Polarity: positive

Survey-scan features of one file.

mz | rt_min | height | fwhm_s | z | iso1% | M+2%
182.965 | 14.49 | 4.3e1 | 11 | - | - | -
685.081 | 14.49 | 2.5e1 | 4 | - | - | -
512.695 | 14.49 | 1.9e1 | 4 | - | - | -
686.069 | 14.49 | 1.5e1 | 5 | - | - | -
484.253 | 14.49 | 2.7e1 | 6 | - | - | -
948.467 | 14.49 | 2.4e1 | 2 | - | - | -
968.502 | 14.49 | 2.0e1 | 3 | - | - | -
154.969 | 14.49 | 1.6e1 | 4 | - | - | -
680.109 | 14.49 | 1.4e1 | 3 | - | - | -
1022.389 | 14.50 | 3.8e1 | 6 | - | - | -
758.459 | 14.50 | 3.0e1 | 5 | - | - | -
641.072 | 14.50 | 2.4e1 | 9 | - | - | -
576.513 | 14.50 | 1.3e1 | 5 | - | - | -
271.086 | 14.51 | 7.6e1 | 11 | - | - | -
271.591 | 14.51 | 2.9e1 | 6 | - | - | -
300.972 | 14.51 | 1.7e1 | 6 | - | - | -
268.589 | 14.51 | 1.5e1 | 7 | - | - | -
536.152 | 14.52 | 3.8e1 | 7 | - | - | -
723.428 | 14.52 | 2.6e1 | 5 | - | - | -
142.991 | 14.52 | 1.6e1 | 4 | - | - | -
772.464 | 14.53 | 1.9e1 | 3 | - | - | -
158.964 | 14.53 | 1.7e1 | 5 | - | - | -
1023.368 | 14.54 | 3.9e1 | 5 | - | - | -
291.602 | 14.54 | 3.5e1 | 8 | - | - | -
502.192 | 14.54 | 3.2e1 | 5 | - | - | -
617.377 | 14.54 | 2.3e1 | 4 | - | - | -
466.427 | 14.54 | 2.3e1 | 4 | - | - | -
608.559 | 14.54 | 1.3e1 | 7 | - | - | -
527.203 | 14.54 | 2.0e1 | 4 | - | - | -
313.892 | 14.54 | 1.6e1 | 3 | - | - | -
538.652 | 14.55 | 1.8e1 | 5 | - | - | -
539.649 | 14.55 | 1.7e1 | 4 | - | - | -
554.534 | 14.55 | 1.5e1 | 5 | - | - | -
758.456 | 14.56 | 3.8e1 | 3 | - | - | -
243.876 | 14.56 | 3.3e1 | 5 | - | - | -
536.492 | 14.56 | 1.5e1 | 5 | - | - | -
638.399 | 14.56 | 1.5e1 | 5 | - | - | -
141.987 | 14.57 | 4.0e1 | 4 | - | - | -
485.253 | 14.57 | 2.5e1 | 4 | - | - | -
633.372 | 14.57 | 2.3e1 | 8 | - | - | -
